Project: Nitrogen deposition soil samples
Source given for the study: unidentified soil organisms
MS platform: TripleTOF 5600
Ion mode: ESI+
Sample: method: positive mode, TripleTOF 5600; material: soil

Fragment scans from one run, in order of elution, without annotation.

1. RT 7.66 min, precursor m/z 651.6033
119.0871 91
133.1024 28
184.1668 49
273.2542 89
280.2370 80
280.2607 80
291.2659 548
308.2920 999
308.3222 21
324.2962 150
325.2919 183
326.2973 129
328.3659 43
615.5903 118

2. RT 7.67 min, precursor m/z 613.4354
86.0974 177
97.0994 47
125.0992 53
133.0666 275
147.0824 231
195.1115 133
222.0852 71
253.2072 76
281.2357 320
281.2665 999
282.2753 80
283.0518 240
298.2754 165
299.2743 742
308.1958 84
335.1320 654
421.2727 391
595.4428 465

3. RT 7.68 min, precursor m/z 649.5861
95.0833 45
181.1189 25
215.1836 27
289.2562 32
307.1881 32
307.2514 81
307.2655 243
308.2641 33
324.2907 999
325.2998 45

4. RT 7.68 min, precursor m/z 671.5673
163.0741 23
346.2697 999
347.2654 131
347.2907 34
348.2764 124

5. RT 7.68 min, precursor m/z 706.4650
89.0611 45
121.0671 65
203.1097 67
205.1074 68
247.2070 56
249.1316 112
259.1723 888
273.2219 78
291.2371 81
324.2944 254
339.2473 65
348.2871 132
381.2851 195
381.3045 207
383.2011 69
383.3615 69
653.4266 90
706.4642 999

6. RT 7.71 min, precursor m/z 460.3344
80.0471 26
94.0667 85
95.0842 66
122.1011 43
136.1127 34
201.1718 55
213.1049 170
255.1482 301
297.1964 442
339.2440 516
346.2774 36
381.2914 999
407.3354 196
424.3105 100
425.3119 180
442.3462 122
443.3582 82
460.3334 642

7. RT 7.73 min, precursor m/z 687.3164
137.0606 268
161.0583 153
199.0760 108
261.0885 144
280.2632 223
298.2727 263
321.1135 444
322.1249 194
346.2772 260
347.2691 118
373.1988 123
390.2213 276
436.1369 239
451.1572 999
483.1786 950
559.3669 120
670.4556 197
687.3120 167

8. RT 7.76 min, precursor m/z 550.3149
114.1254 174
119.0845 197
120.0828 999
121.0837 180
233.1682 303
234.1669 306
261.1582 293
261.1955 439
262.1553 279
262.2079 235
289.1881 570
290.1983 215
392.2386 252
403.2823 219
408.2263 385
409.2233 220
409.2416 239
533.2803 189

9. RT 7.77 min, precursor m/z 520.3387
46.0728 56
80.0527 110
81.0312 111
83.0866 75
86.1005 162
104.1093 406
105.0696 398
111.0458 65
119.0506 45
119.0849 267
125.0029 69
133.0980 95
147.1155 50
152.0556 304
184.0729 999
195.0324 301
502.3366 322
503.2375 622

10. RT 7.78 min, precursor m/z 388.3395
89.0605 72
129.0510 345
133.1061 351
266.9904 993
307.2946 133
317.2884 271
335.2910 835
353.3003 999
355.0637 716

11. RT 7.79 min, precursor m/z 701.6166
105.0678 25
367.3044 47
383.1251 32
384.3254 403
401.3496 363
665.4740 21
665.5916 999
665.6401 75
683.5962 53

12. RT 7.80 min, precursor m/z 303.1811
75.0352 53
104.9834 177
118.9970 265
121.0138 999
137.0120 76
187.1610 44
203.0909 333
206.1394 35
285.1710 369
303.1810 99

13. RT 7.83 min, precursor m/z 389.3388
55.0563 329
60.0840 713
67.0550 61
81.0693 999
88.0705 278
101.0577 149
133.0740 85
149.0979 90
207.0322 638
266.9935 242
275.2600 368
335.3003 271
356.0716 140

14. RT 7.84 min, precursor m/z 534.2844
60.0806 47
85.0274 66
89.0611 29
91.0599 53
103.0524 103
105.0678 172
111.0445 64
119.0862 999
129.0575 71
133.0642 35
171.1166 53
173.0816 154
249.1115 64
263.1257 148
307.1098 71
397.1543 41
517.2489 748
517.2833 69

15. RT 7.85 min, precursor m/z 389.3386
81.0691 88
83.0851 358
93.0717 284
95.0831 191
105.0726 999
107.0718 152
111.0813 103
121.0630 108
129.0680 223
149.0394 359
183.1210 531
207.0279 565
268.0101 321
275.2625 489

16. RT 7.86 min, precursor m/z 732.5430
71.0884 57
89.0585 151
257.2471 149
307.2708 118
358.3693 589
359.3656 32
381.3962 296
481.3192 74
679.4764 88
715.5417 90
732.5347 999

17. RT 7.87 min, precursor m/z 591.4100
136.0755 264
190.1187 289
236.1280 161
292.2342 90
317.1839 125
330.2508 111
348.2458 506
358.2411 529
376.2440 237
376.2679 102
475.2932 286
475.3232 400
546.3825 245
546.4139 123
574.3109 210
574.3688 503
574.3887 503
591.4069 999

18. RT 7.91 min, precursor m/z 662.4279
71.0894 38
120.0783 49
233.1664 308
261.1627 72
289.1901 763
290.2119 229
329.2015 163
329.2476 326
357.2509 254
374.2446 174
374.2610 174
402.2828 360
436.2657 281
521.3134 205
549.3514 999
617.4167 780
644.4048 228
662.4233 635

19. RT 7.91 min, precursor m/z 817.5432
249.1461 246
358.3702 443
407.3027 79
630.9265 196
808.4854 222
809.0076 999

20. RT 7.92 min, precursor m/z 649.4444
145.0310 10
175.1516 22
177.0552 157
195.0685 57
201.1692 35
215.1768 24
261.1832 7
409.3577 54
411.3104 8
411.3247 17
411.3434 8
437.3429 184
586.4020 30
631.4588 21
632.4398 41
649.4434 999

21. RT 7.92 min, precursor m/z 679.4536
89.0610 45
233.1692 73
261.1607 193
261.1741 58
261.2008 58
289.1918 81
356.3518 68
374.2268 139
402.2820 96
436.2553 100
521.3134 246
547.2469 56
549.3372 56
617.4081 119
634.4188 211
634.4686 121
662.4261 999
662.4625 92

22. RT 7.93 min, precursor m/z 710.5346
72.0836 36
336.2608 155
350.2673 355
463.3524 364
675.4200 110
675.5099 823
692.4705 111
693.4818 111
693.5215 999
693.5488 111

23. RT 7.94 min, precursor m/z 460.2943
45.0361 59
57.0727 88
89.0591 219
95.0841 71
187.0845 120
213.1011 255
255.1522 233
297.1988 101
339.2362 430
363.3062 999
363.3195 445
381.2899 853
400.2484 117
407.3440 235
425.2993 571
425.3477 271
442.3655 123
443.2988 246

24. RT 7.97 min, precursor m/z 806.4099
183.0963 124
228.2336 155
289.0857 735
307.1001 200
321.1166 530
322.1143 328
337.0991 126
339.1262 168
423.1832 328
451.1650 145
483.1657 251
483.1842 999
544.2112 213
585.2152 110
585.2322 359
585.2524 386
585.2651 248
687.3080 778

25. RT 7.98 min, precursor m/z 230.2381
41.0404 101
43.0563 360
57.0731 24
58.0789 96
71.0869 27
86.9934 132
88.0744 207
228.2262 191
230.2363 999

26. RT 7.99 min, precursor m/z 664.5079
157.1015 14
165.1255 15
228.2290 68
278.2393 19
284.3380 133
664.5061 999

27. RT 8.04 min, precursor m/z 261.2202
67.0545 553
77.0404 408
79.0540 919
81.0698 532
91.0537 785
93.0694 999
95.0839 431
105.0689 540
107.0841 437
109.1009 177
119.0845 367
121.1007 880
135.0819 197
135.1177 687
147.1206 257
149.1284 259
161.1310 269
243.2093 727

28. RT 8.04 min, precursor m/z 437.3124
107.0533 266
107.0839 797
119.0922 561
145.1034 309
159.1185 648
378.1787 999
437.3186 806

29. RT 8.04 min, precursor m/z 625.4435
79.0548 37
81.0680 74
105.0714 28
121.0997 30
133.1012 63
135.1147 32
161.1364 35
294.2442 71
348.2884 999
474.3510 150

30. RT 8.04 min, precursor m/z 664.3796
105.0685 209
119.0466 112
181.1171 46
243.2104 53
261.2176 55
265.1087 222
278.2433 399
300.2370 178
335.1274 250
425.3223 70
535.2085 158
535.2260 628
647.3446 999
647.3690 348
647.3995 261

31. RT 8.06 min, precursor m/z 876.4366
105.0729 38
163.0695 72
203.1366 18
207.1045 36
318.1227 89
385.3315 221
425.3147 129
447.2731 26
447.3419 79
461.2712 27
599.3032 61
823.4881 179
823.5382 161
841.5438 181
876.4482 999

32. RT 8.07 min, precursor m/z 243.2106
77.0382 197
79.0565 999
91.0587 214
119.0857 490
173.1273 591

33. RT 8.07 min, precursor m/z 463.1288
73.0469 65
133.0114 21
149.0424 96
191.0023 31
207.0334 464
223.0621 433
225.0390 27
248.9896 50
265.0191 172
266.9991 222
281.0504 999
297.0806 133
355.0721 162
434.1851 28

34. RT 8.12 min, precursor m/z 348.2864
77.0438 24
105.0694 105
107.0480 89
121.0648 74
133.0667 230
145.0658 20
147.0788 10
163.0758 69
181.0870 11
181.0959 22
348.2841 999

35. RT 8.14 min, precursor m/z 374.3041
80.0491 474
92.0591 381
94.0713 385
95.0847 968
107.0479 411
108.0486 275
133.0650 229
134.0669 153
207.0673 571
268.0023 217
281.0645 999

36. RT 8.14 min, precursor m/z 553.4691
91.0557 79
107.0495 124
122.0687 64
133.0658 134
134.0674 91
135.0771 67
135.1148 72
163.0741 190
164.0764 117
181.0811 67
219.2126 122
254.2574 112
255.2488 238
276.2321 275
300.2313 999
329.1095 135
535.3025 77
536.3029 77

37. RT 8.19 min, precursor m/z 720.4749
269.2089 88
325.2321 43
348.2847 296
385.3486 82
395.1542 107
395.1801 999
443.3720 38
467.3059 39
667.4397 62
667.4944 108
667.5927 464
685.4451 47
685.4723 102
685.4977 172
685.6023 63
702.4263 48
703.6127 198
720.4683 169

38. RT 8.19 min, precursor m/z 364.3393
46.0669 248
60.0838 283
93.0756 117
186.1324 913
187.1299 999
322.2263 655

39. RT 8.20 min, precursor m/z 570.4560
45.0361 54
45.0409 56
89.0600 412
133.0876 384
163.0733 30
175.0734 32
175.1023 24
177.1170 205
181.0811 48
221.1362 89
283.1735 40
290.2639 76
327.1907 81
353.2196 22
371.2296 999
553.4155 42
553.4321 28
570.4520 801

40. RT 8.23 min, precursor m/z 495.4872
71.0877 21
83.0870 45
95.0860 24
97.0997 24
109.1019 29
128.1073 28
133.0605 28
135.1153 32
170.1199 124
170.1567 24
219.2137 59
237.2249 114
242.2458 999
254.2477 263
340.2784 34

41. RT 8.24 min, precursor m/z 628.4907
89.0629 188
96.0920 49
97.1026 147
148.0859 61
300.2383 173
374.3009 289
375.3064 290
592.4599 485
593.3713 485
593.4332 243
610.3883 246
611.4741 246
628.4877 999

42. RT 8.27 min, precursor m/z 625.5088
95.0878 159
125.0917 243
137.1276 127
153.0922 179
154.1261 270
157.0806 136
183.1347 367
184.1338 196
212.1590 263
245.2255 141
279.2245 242
280.2648 999
302.2346 126
302.2453 786
336.1808 331
345.1491 202
346.2654 673
538.2463 420

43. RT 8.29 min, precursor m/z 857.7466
289.1922 102
299.2352 999
299.7357 135
430.3157 42
431.3167 39
436.2604 65
437.2617 75
438.8605 837
439.3641 247
549.3862 50
550.3968 52
577.3725 72
577.3984 38
578.3497 70
578.3785 170
578.4902 599
578.9873 257
718.1136 57

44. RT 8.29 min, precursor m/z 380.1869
67.0548 90
69.0736 136
89.0579 52
100.1105 519
113.9620 292
127.9793 368
133.0932 252
182.0202 369
195.0371 305
328.1209 396
330.1632 497
332.1540 100
332.1694 598
334.1713 999
362.1908 312

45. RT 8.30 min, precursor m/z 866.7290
81.0732 48
94.0854 52
207.0997 26
263.2298 29
263.2394 87
280.2566 60
307.7268 157
336.1754 66
336.1902 66
337.1886 999
447.3448 114
447.8518 890
448.3448 76
448.3667 209
587.3632 130
587.4803 521
587.5155 87
587.9783 522

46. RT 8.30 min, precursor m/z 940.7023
170.0038 39
240.0861 46
250.0823 47
336.1839 999
337.2052 154
381.1964 58
381.2160 77
382.1839 462
447.8455 42
482.2881 22
615.4265 98
615.4545 98
661.4156 228
661.4550 240
869.6196 116

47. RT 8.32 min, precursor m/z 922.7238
318.2113 118
364.2146 999
364.2522 27
459.2892 20
481.2866 41
643.4677 346
643.5070 40
644.4489 24
905.5551 28

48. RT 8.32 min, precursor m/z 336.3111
57.0750 9
68.0292 9
70.0401 17
112.0612 16
122.9738 6
124.0881 12
126.1035 19
155.1564 31
168.1243 41
170.0122 7
180.1487 31
184.0262 9
224.1853 140
238.0768 6
278.2385 7
280.2526 234
336.3114 999

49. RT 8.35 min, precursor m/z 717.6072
105.0734 145
299.2355 973
302.2463 938
355.3037 194
382.3102 352
384.3220 302
384.3428 252
399.3499 206
401.3544 309
417.3474 210
438.8615 268
578.4965 588
663.5524 563
663.5853 892
681.5575 134
681.5816 904
681.6152 302
717.6140 999

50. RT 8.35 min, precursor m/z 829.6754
135.1174 73
217.2024 31
235.2052 112
487.4104 207
487.4282 275
505.3995 94
550.3194 49
551.3205 49
739.6324 85
757.6495 999
757.6736 172
775.6271 517
775.6380 492
793.6267 293
793.6665 117
811.6716 385

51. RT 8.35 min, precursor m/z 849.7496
245.2303 113
263.2374 161
280.2629 369
291.2518 231
430.8739 578
431.3822 131
437.3294 113
439.8859 38
570.4125 86
570.4984 999
570.5275 43
571.0036 505

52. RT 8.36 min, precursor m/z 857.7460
280.2722 69
281.2591 30
291.2441 56
299.2361 999
299.7387 230
300.2310 21
318.2189 42
425.3734 24
438.8652 908
439.3715 224
543.3536 41
570.5068 99
578.3937 57
578.4225 43
578.4884 694
578.9999 342
718.1166 48

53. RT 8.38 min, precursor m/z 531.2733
81.0675 25
107.0803 29
119.0864 999
133.0645 289
235.1502 21
252.1515 111

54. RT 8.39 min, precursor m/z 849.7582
219.1832 38
280.2640 108
291.2435 99
291.2679 22
291.7513 33
300.2524 95
430.8810 314
431.3777 114
431.3902 27
439.8771 108
570.5024 999
570.9973 354

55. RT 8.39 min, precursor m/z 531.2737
91.0564 62
95.0895 29
105.0685 20
111.0426 47
119.0866 999
133.0650 92
224.1227 59
411.1700 40
531.2787 274

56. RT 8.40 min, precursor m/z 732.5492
147.1206 181
149.1303 142
245.2216 234
263.2451 351
280.2610 999
302.2434 116
333.1805 258
401.3653 133
407.2910 403
417.3369 238
435.3434 139
453.3295 761
453.3502 159
463.3561 143
672.4990 172
697.4334 351
697.5789 132
732.5399 180

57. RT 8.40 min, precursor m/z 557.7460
67.0574 138
81.0757 34
95.0874 256
109.1014 254
123.1147 208
133.0991 65
149.0226 979
163.1453 239
205.0872 322
243.2120 234
261.2130 181
261.2226 181
263.2302 304
278.2506 999
279.1638 375
280.2660 689
522.4183 257
540.4958 87

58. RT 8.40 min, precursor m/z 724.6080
69.0701 22
245.2285 34
263.2330 44
271.2142 22
280.2647 75
302.2417 31
307.2978 33
353.3024 54
391.2967 141
409.3257 225
427.3405 999
428.3291 21
445.2607 22
445.3319 37
445.3624 26
689.5193 41
707.5395 91
724.6015 505

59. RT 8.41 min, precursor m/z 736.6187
95.0838 119
109.1007 93
137.1316 78
184.1731 80
189.1667 122
191.1779 118
245.2282 232
249.1866 105
263.2384 592
280.2641 999
393.3662 103
411.3619 308
439.3225 78
439.3502 381
457.2770 190
457.3639 206
589.4058 288
683.4526 116

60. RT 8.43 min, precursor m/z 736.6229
95.0850 55
163.1493 67
175.1476 54
191.1785 101
203.1755 65
207.1767 46
245.2268 235
263.2365 496
280.2612 999
362.2745 75
411.3613 286
439.3563 422
457.2838 135
457.3290 126
457.3583 125
683.4791 60
719.5106 138
736.6179 98

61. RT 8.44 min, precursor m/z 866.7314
245.2288 59
262.2252 81
263.2315 74
279.2577 62
280.2677 59
307.2212 106
307.7279 80
336.1871 232
337.1913 999
338.1903 61
447.3534 70
447.8487 402
586.9796 151
587.4772 727
587.9822 287
727.1165 67
727.5863 101
831.5507 60

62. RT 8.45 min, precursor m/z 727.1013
184.0242 50
263.2361 49
280.2617 61
302.2404 54
307.2268 68
307.7238 64
336.1804 112
337.1894 999
338.1846 69
393.3257 34
447.3387 59
447.8504 236
448.2833 46
448.3392 89
448.3591 118
587.4763 224
587.9734 181
709.5505 46

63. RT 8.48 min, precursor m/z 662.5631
210.0438 78
245.2243 84
253.0897 49
254.0996 86
263.2394 131
280.2634 51
301.2764 53
319.2997 48
336.1870 134
337.1780 113
337.1941 141
347.2994 472
365.3018 999
382.1925 135
383.1942 128
383.2345 60
383.3058 158
627.4944 58

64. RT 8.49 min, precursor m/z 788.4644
85.0279 82
109.0275 134
145.0503 223
280.2593 72
409.3266 87
411.3070 799
427.3429 177
429.3155 999
429.3475 103
509.3026 153
509.3405 257
609.3837 141
717.5449 86
724.5393 153
735.4976 97
735.6125 77
753.5209 78
788.4636 530

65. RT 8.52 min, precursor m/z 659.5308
81.0175 72
107.0459 21
193.1439 414
220.1388 89
222.1395 59
222.1491 282
238.1476 62
332.1707 327
333.1817 109
334.1833 999
334.2746 146
379.1819 78
379.3469 155
380.1908 486
380.2750 233
633.4372 502

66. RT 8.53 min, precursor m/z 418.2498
46.0676 185
55.0586 101
81.0682 41
83.0538 165
101.0629 68
111.0457 334
129.0536 360
201.1132 386
329.1517 247
401.2098 999

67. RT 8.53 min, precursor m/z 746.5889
280.2639 23
281.2579 23
333.2091 25
401.3458 27
449.3594 29
466.3293 29
466.3484 44
467.2532 58
467.2859 66
467.3363 999
483.2332 30
665.5845 78
665.6124 87
711.4257 108
711.4571 350
711.4812 54
711.5519 54
746.5864 55

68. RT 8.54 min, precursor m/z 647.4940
194.1145 181
206.1179 157
208.1308 123
220.1334 248
222.1485 204
248.1577 226
251.1447 135
302.2332 154
318.2439 268
320.2567 147
350.2254 249
367.3300 177
393.2729 183
519.3915 125
611.4963 135
612.4766 135
629.4291 154
647.4941 999

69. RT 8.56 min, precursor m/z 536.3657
86.0982 43
109.1010 34
121.1008 44
124.9987 45
184.0737 999
247.2436 92
256.2635 39
265.0153 45
265.2520 105
281.0522 252
326.9629 42
339.2895 209
341.0215 71
357.3009 93
415.0470 38
518.3734 77
519.1285 49
536.3729 443

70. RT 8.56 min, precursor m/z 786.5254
81.0718 80
195.0074 166
225.1611 134
280.2636 99
301.1909 206
355.2555 224
375.2425 115
468.3362 385
507.2615 334
507.2974 869
507.3872 201
596.4143 217
696.4584 313
719.4897 80
733.5414 80
741.0008 81
751.5385 488
786.5347 999

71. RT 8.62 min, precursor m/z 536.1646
67.0561 134
81.0712 147
95.0848 124
121.1059 120
133.0582 125
135.1196 158
147.0690 286
149.1353 199
184.0730 380
247.2433 170
265.2552 881
281.0567 999
283.2651 229
326.9613 344
339.2937 997
341.0148 301
357.3033 771
519.2526 124

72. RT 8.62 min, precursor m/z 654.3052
105.0685 64
107.0490 54
121.1075 38
133.0672 48
145.0631 96
151.1142 26
159.0792 66
163.0746 111
165.1330 27
171.0777 27
177.1240 37
201.0907 30
325.1557 101
455.1757 45
569.3765 25
569.3928 133
569.4193 33
654.3052 999

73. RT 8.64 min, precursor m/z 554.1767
73.0486 105
207.0351 229
223.0642 355
251.2005 25
265.0224 40
267.0003 419
281.0527 377
297.0857 48
341.0232 27
355.0728 999
371.1035 568
445.1328 20
537.4134 22

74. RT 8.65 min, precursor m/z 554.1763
73.0481 127
207.0329 154
223.0641 333
250.9677 26
265.0236 31
267.0005 391
281.0508 403
297.0821 56
341.0195 66
355.0704 999
371.1014 627
429.0918 35
445.1199 27
537.4197 32
